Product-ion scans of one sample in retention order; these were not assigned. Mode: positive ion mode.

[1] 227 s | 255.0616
strong (>30%): 181.0565 209.0535 227.0650
medium (5-30%): 154.0430 182.0587 210.0564 228.0688
weak (<5%): 105.0060 155.0429 167.0396 180.0482 229.0710 237.0500 255.0636

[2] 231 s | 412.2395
strong (>30%): 86.0662 184.0544
medium (5-30%): 70.0330 84.0504 101.0297 104.0787 105.0457 109.0736 110.0451 120.0560 121.0745 124.9726 129.0764 138.0411 144.0588 146.0343 168.0580 173.0731 185.0604 247.0681 251.1235 269.1354 293.1201 351.1767 369.1883 409.2087 410.1859 410.2115

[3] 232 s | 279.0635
strong (>30%): 205.0583 233.0549
medium (5-30%): 206.0611 234.0579 251.0668
weak (<5%): 120.0561 178.0448 183.0389 207.0642 235.0647 252.0699 261.0524 279.0646

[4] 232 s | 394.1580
strong (>30%): 156.0583 168.0586 258.1124 288.1261 292.1215 304.1223 316.1228 330.1373 334.1341
medium (5-30%): 86.0670 91.0256 103.0104 103.0281 110.0440 120.0542 131.0251 155.0495 167.0513 182.0721 184.0573 185.0645 186.0699 246.1144 260.1286 293.1236 305.1253 335.1378 394.1562

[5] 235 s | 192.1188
strong (>30%): 91.0254 119.0237
medium (5-30%): 92.0279 109.0391 118.0401 120.0256 137.0215 192.1225
weak (<5%): 108.0236 108.0524 130.0413 131.0579 132.0548 135.0192

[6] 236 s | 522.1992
strong (>30%): 84.9992 127.0147 145.0263 163.0393
medium (5-30%): 86.0663 96.9995 110.0452 120.0562 129.0788 132.0771 136.0505 146.0314 229.1396 325.1045 519.2583 519.2953 520.2886 520.3161
weak (<5%): 87.0702 91.0266 170.0373 184.0937 211.1244 240.1230 244.1074 311.1680 347.1599 520.2040

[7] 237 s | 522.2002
strong (>30%): 127.0140 145.0264 163.0377
medium (5-30%): 84.0515 84.9987 86.0639 91.0107 97.0009 99.0165 110.0430 120.0563 129.0778 130.0439 136.0512 164.0417 166.0630 197.1071 225.1038 325.1002 519.2979
weak (<5%): 116.0470 167.0655 209.1115 226.1066 229.1381 365.1031 397.2154 520.3246

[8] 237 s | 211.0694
strong (>30%): 169.0547 193.0569 211.0689
medium (5-30%): 166.0442 167.0390 168.0459 170.0601 185.0501 192.0474 194.0607
weak (<5%): 70.0335 84.9290 115.0268 128.0400 138.1051 140.0247 142.0412 154.0510 184.0563

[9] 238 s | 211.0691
strong (>30%): 169.0552 193.0572 211.0689
medium (5-30%): 167.0395 168.0457 170.0581 185.0514 192.0492 194.0605
weak (<5%): 115.0287 139.0314 140.0261 142.0412 166.0439

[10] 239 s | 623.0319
strong (>30%): 477.9853 540.0042 623.0306
medium (5-30%): 86.0672 129.0778 331.9455 351.9500 353.9495 393.9628 413.9702 415.9663 455.9828 475.9900 541.0071 558.0140
weak (<5%): 120.0553 289.9325 373.9583 457.9739

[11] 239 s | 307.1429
strong (>30%): 105.0063 173.0394 203.0879 231.0843
medium (5-30%): 106.0114 111.0175 122.0714 132.0561 136.0863 161.0741 164.0897 174.0424 185.0763 204.0914
weak (<5%): 77.0078 91.0241 98.9461 105.0429 108.0162 150.0676 162.0769 186.0774 232.0876 245.0976 262.1063 263.0631 291.1123 305.1904

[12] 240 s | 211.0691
strong (>30%): 169.0553 193.0573 211.0691
medium (5-30%): 115.0282 167.0396 168.0466 170.0585 185.0517 192.0496 194.0605
weak (<5%): 139.0309 140.0259 142.0420 166.0441

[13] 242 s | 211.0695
strong (>30%): 169.0556 193.0574 211.0687
medium (5-30%): 140.0254 166.0443 167.0391 168.0461 170.0573 185.0522 192.0493
weak (<5%): 70.0322 91.0251 97.0585 98.0311 98.9472 111.0157 115.0278 120.0556 139.0313 142.0420 149.0879 152.0389 154.0513 155.1308 157.0508 163.0954 183.1311 194.0598

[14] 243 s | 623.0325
strong (>30%): 540.0034 623.0309
medium (5-30%): 331.9429 393.9644 413.9712 415.9696 455.9843 475.9883 477.9857 541.0057 558.0151
weak (<5%): 289.9297 329.9487 351.9519 559.0172

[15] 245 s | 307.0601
strong (>30%): 205.0582 233.0556 261.0513 279.0635
medium (5-30%): 183.0358 206.0619 234.0596 262.0565 280.0667 307.0599
weak (<5%): 98.9468 105.0073 132.0571 148.9996 155.0383 156.0413 167.0398 169.0188 178.0432 180.0242 211.0348 220.0456 229.0449 245.0582 263.0703 281.0671 289.0471 290.0487

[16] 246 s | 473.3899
strong (>30%): 116.0447 471.3740 473.3898
medium (5-30%): 70.0323 86.0667 109.0753 129.0778 132.0776 158.0594 279.2209 296.2452 304.2507 378.2914 394.2870 396.3025 412.2982 414.3131
weak (<5%): 93.0408 105.0430 112.0488 114.0290 120.0582 121.0769 140.0444 255.2237 261.2067 379.2915 413.3024

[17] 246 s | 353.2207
strong (>30%): 353.2205
medium (5-30%): 84.0148 84.0541 86.0660 91.0258 110.0445 115.0607 117.0411 118.0637 120.0556 134.0720 136.0417 162.0700 169.0784 174.1088 175.0957 210.0748 281.1535 309.1484 335.2065 351.2017
weak (<5%): 79.0234 105.0413 107.0577 112.0605 192.0868 203.1263 239.0965

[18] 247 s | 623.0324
strong (>30%): 540.0043 623.0316
medium (5-30%): 289.9316 331.9433 393.9632 413.9696 415.9640 455.9809 475.9917 477.9854 541.0090 558.0145
weak (<5%): 129.0782 351.9525 353.9485 373.9563 416.9533 457.9758

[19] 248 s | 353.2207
strong (>30%): 353.2213
medium (5-30%): 84.0517 86.0672 105.0428 110.0453 117.0435 120.0576 121.0455 129.0801 130.0482 131.0603 132.0555 133.0747 137.0430 137.0754 149.1091 157.0756 171.0976 181.0763 182.9743 193.0790 239.0941 289.2035 333.1940 351.2020
weak (<5%): 143.0618 209.0762 249.0899

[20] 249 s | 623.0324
strong (>30%): 477.9868 540.0043 623.0328
medium (5-30%): 331.9438 393.9638 413.9698 415.9640 455.9829 457.9837 475.9924 541.0085 558.0165
weak (<5%): 289.9335 291.9256 351.9527 478.9828

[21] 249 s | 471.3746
strong (>30%): 116.0447 471.3748
medium (5-30%): 70.0332 95.0569 112.0485 117.0468 158.0597 378.2898 394.2873 396.3027 412.2988 414.3134 415.3143
weak (<5%): 71.0170 84.0516 86.0663 88.0459 129.0780 140.0435 159.0617 211.1270 212.1295 225.1415 255.2166 296.2481 395.2865 413.3028 469.3627

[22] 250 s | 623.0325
strong (>30%): 477.9860 540.0046 623.0320
medium (5-30%): 289.9302 331.9436 351.9496 393.9631 413.9688 415.9660 455.9839 475.9890 541.0040 558.0159
weak (<5%): 125.9672 129.0771 291.9274 353.9485 457.9836

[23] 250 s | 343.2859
strong (>30%): 118.0150 146.0140 154.0039 180.9917 183.0094 240.2188 297.0284 328.0468
medium (5-30%): 86.0664 115.0600 121.0392 123.0553 147.0190 147.0933 181.0327 181.9996 184.1160 265.0349 281.0373 282.0406 287.0796 295.0743 297.0903 298.0277 299.0445 310.0345 311.0422 313.0910

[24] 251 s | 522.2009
strong (>30%): 145.0266 163.0382
medium (5-30%): 84.9987 86.0663 97.0004 120.0553 127.0141 129.0774 146.0321 325.1092 365.0946
weak (<5%): 84.0511 86.0013 99.0156 109.0028 110.0448 115.0153 132.0772 136.0498 140.0478 164.0424 200.0960 209.1114 280.1280 287.0644 304.0522 310.1535 519.3072

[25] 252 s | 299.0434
strong (>30%): 282.0396 297.0635
medium (5-30%): 224.0310 225.0373 283.0433
weak (<5%): 151.9877 170.0002 179.9865 184.0312 196.0339 239.0563 253.0338 254.0419 281.0316 284.0458 299.0421

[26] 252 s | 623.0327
strong (>30%): 477.9850 540.0026 623.0312
medium (5-30%): 331.9449 351.9534 393.9630 413.9723 415.9674 455.9824 475.9857 478.9832 541.0084 558.0130
weak (<5%): 129.0773 269.9216 289.9311 309.9409 395.9635 457.9762

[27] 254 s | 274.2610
strong (>30%): 274.2606
medium (5-30%): 88.0465 102.0630 106.0597 256.2491
weak (<5%): 70.0337 71.0520 79.0236 81.0399 84.0506 86.0670 89.0527 110.0470 110.9482 121.0766 123.0935 124.9654 144.0657 155.0461 159.0685 164.0517 171.0511 187.0662 212.2195 219.1204 230.2318 257.2543 259.0678

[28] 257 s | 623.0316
strong (>30%): 477.9856 540.0033 623.0317
medium (5-30%): 290.9154 331.9447 351.9486 393.9645 413.9704 415.9661 455.9837 457.9793 475.9890 541.0042 558.0142
weak (<5%): 129.0772 289.9298 353.9485 373.9547 391.9649 559.0179

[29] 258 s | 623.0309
strong (>30%): 477.9848 540.0037 623.0323
medium (5-30%): 289.9303 331.9460 351.9516 393.9635 413.9696 415.9665 455.9823 475.9897 541.0115 558.0145
weak (<5%): 129.0789 290.9173 311.9392 353.9493 457.9719 478.9803

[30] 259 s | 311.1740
strong (>30%): 209.0997
medium (5-30%): 111.0177 153.0326 181.1019 191.0880 210.1037 237.0964 295.1214
weak (<5%): 105.0417 107.0228 107.0585 109.0020 109.0733 121.0759 123.0552 125.0348 133.0748 135.0213 135.0930 145.0802 154.0369 163.0909 181.0300 192.0916 219.0852 238.0982 255.1071 294.1171

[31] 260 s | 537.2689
strong (>30%): 120.0548 197.1096
medium (5-30%): 104.0799 184.0541 198.1126 225.1059
weak (<5%): 84.0508 86.0657 102.0286 110.0467 121.0585 129.0756 143.0587 159.0650 166.0666 169.1099 185.0596 209.1093 211.1284 226.1103 313.1467 333.1605 344.1893 356.1433 359.2031 477.2841 534.3246 535.3342

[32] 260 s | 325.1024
strong (>30%): 209.0997 237.0953
medium (5-30%): 84.9984 97.0004 105.0411 109.0007 127.0115 145.0277 153.0329 164.0837 191.0886 219.0805
weak (<5%): 95.0569 99.0159 109.0719 111.0177 112.0243 131.0617 135.0948 136.0910 139.0911 147.0572 151.0873 157.0769 163.0401 181.0283 181.0997 278.1427

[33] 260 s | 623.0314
strong (>30%): 540.0031 623.0316
medium (5-30%): 309.1922 310.1941 331.9446 333.1580 351.9508 393.9630 413.9696 415.9654 455.9824 475.9885 477.9855 541.0054 558.0162
weak (<5%): 289.9317 291.9266 311.2077 334.1591 478.9807

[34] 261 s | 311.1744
strong (>30%): 209.0999
medium (5-30%): 111.0176 125.0333 153.0327 181.1034 191.0874 210.1028 237.0962
weak (<5%): 83.0184 95.0556 107.0220 109.0016 109.0740 121.0763 135.0208 145.0782 149.0739 154.0356 161.0750 163.0169 163.0893 165.0702 181.0289 192.0894 193.0657 211.1028 219.0858 238.0984

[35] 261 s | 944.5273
strong (>30%): 439.3521 440.3539
medium (5-30%): 127.0154 133.0252 140.9949 145.0249 159.0074 163.0384 177.0186 177.1443 191.1614 201.1461 203.1627 205.1767 206.1826 247.1550 249.1705 261.1689 273.0459 295.0878 309.0699 321.0714 393.3468 493.1148
weak (<5%): 109.0751 137.1103 149.1126 441.3576

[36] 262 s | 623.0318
strong (>30%): 477.9852 540.0032 623.0301
medium (5-30%): 120.0540 331.9442 333.9405 335.2104 336.2090 393.9630 395.9642 413.9700 415.9684 455.9818 475.9906 541.0091 558.0178
weak (<5%): 125.9678 289.9249 291.9261 307.1771 311.2101 351.9512 457.9826

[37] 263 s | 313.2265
strong (>30%): 167.0392 185.0515 266.1135
medium (5-30%): 91.0245 93.0409 95.0568 107.0587 109.0723 121.0759 133.0768 147.0947 149.0001 168.0417 184.0591 186.0557 194.0515 195.0363 209.0995 213.0490 248.1055 267.1174 280.0224 295.0482
weak (<5%): 81.0399 119.0592 131.0604 140.0253 145.0810

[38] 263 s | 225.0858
strong (>30%): 169.0551 206.0664 207.0729 225.0860
medium (5-30%): 167.0433 168.0447 180.0601 205.0573 208.0757
weak (<5%): 120.0168 120.9572 139.0357 140.0233 149.0013 150.9814 154.0431 170.0568 179.0554 182.0656 185.0501 192.0524 209.0852

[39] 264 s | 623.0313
strong (>30%): 477.9839 540.0031 623.0314
medium (5-30%): 331.9458 335.2096 393.9655 413.9702 415.9651 455.9836 457.9750 475.9901 541.0111 558.0161
weak (<5%): 289.9270 290.9137 333.9417 351.9524

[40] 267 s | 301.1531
strong (>30%): 107.0584 135.0560 163.0540
medium (5-30%): 91.0250 108.0626 117.0431 136.0609 167.0862 181.1020 191.0913
weak (<5%): 79.0246 93.0400 105.0420 109.0738 119.0361 119.0596 121.0757 139.0868 153.0703 157.0786 177.0675 181.0655 188.0507 189.0889 195.0841 209.0994 229.0850 256.1588

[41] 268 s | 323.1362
strong (>30%): 105.0060 215.0893 243.0855
medium (5-30%): 84.9988 96.9994 98.9482 105.0425 106.0104 127.0155 141.0477 143.0622 145.0254 169.0795 171.0963 173.0378 187.0950 197.0773 216.0933 244.0917 294.1169 323.1350
weak (<5%): 79.0232 109.0021 157.0777 188.0981 229.1036 275.1156 276.1817

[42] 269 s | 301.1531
strong (>30%): 107.0579 135.0565 163.0549
medium (5-30%): 91.0253 108.0617 109.0757 117.0427 136.0620 145.0403 167.0859 181.1016 191.0859 209.0988
weak (<5%): 83.0551 93.0391 95.0570 105.0453 119.0599 131.0610 133.0819 135.0920 137.0707 153.0691 156.0623 164.0574 184.0998 195.0830 221.1772

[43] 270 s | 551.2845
strong (>30%): 120.0554 211.1268
medium (5-30%): 86.0676 183.1284 212.1320 239.1223
weak (<5%): 112.0213 121.0576 129.0779 130.0407 132.0201 140.0456 157.0748 173.0747 183.0962 199.1026 205.0872 213.1340 235.1684 259.1336 313.1378 325.2242 358.2031 367.1105 548.3340 549.2891 549.3333 549.4194

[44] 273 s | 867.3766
strong (>30%): 453.1626
medium (5-30%): 454.1661 455.1634
weak (<5%): 456.1674

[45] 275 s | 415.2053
strong (>30%): 119.0598
medium (5-30%): 107.0578 120.0633 135.0561
weak (<5%): 83.0179 91.0258 93.0414 104.0343 105.0419 117.0448 121.0708 133.0394 136.0575 147.0418 412.1945 413.1931 413.2768

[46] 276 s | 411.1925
strong (>30%): 119.0591 411.1914
medium (5-30%): 107.0579 135.0567 375.2016 409.1760 409.2511
weak (<5%): 83.0546 84.0532 95.0564 105.0421 118.0621 120.0564 133.0417 133.0820 139.0516 157.0819 159.0952 177.1026 183.0928 184.0534 189.1456 193.0893 207.1085 234.1075 373.1905 376.2080 408.2900

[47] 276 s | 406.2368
strong (>30%): 163.0909 177.1071 191.0869 205.1046 237.1340 251.1124 265.1295
medium (5-30%): 121.0774 133.0774 135.0937 149.1089 161.0748 187.0908 189.0723 192.0907 206.1096 209.1338 219.0841 219.1227 223.1168 233.1032 238.1380 249.0978 266.1338 269.1624 283.1380 297.1589 329.1872

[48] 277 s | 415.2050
strong (>30%): 119.0598
medium (5-30%): 91.0251 107.0586 120.0632 135.0565
weak (<5%): 105.0409 108.0630 111.0161 117.0441 129.0307 133.0406 136.0585

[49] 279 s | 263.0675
strong (>30%): 167.0394 185.0513
medium (5-30%): 140.0266 168.0433 186.0548
weak (<5%): 141.0301 195.0367 213.0482 263.0647

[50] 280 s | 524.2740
strong (>30%): 84.9992 120.0553 145.0269 163.0380 280.1320
medium (5-30%): 86.0671 91.0109 109.0020 116.0444 121.0583 127.0144 129.0780 166.0680 175.1226 211.1279 266.1151 281.1313 308.1313 325.1018 365.0988 521.3031 521.3551 522.3614
weak (<5%): 97.0008 146.0318 179.1214 213.0505 301.1543

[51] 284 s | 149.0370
strong (>30%): 77.0075 105.0065
medium (5-30%): 84.0152 84.0523 95.0216 106.0118

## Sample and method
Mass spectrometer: impact HD
Run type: medium control
Method: C18 reversed phase, positive ESI, Q-TOF (impact HD)
Extract: 50% methanol in water
Medium: ISP2 agar
Project: Amycolatopsis sp AA4 - small dataset
Keywords: Amycolatopsis, Actinobacteria
Repository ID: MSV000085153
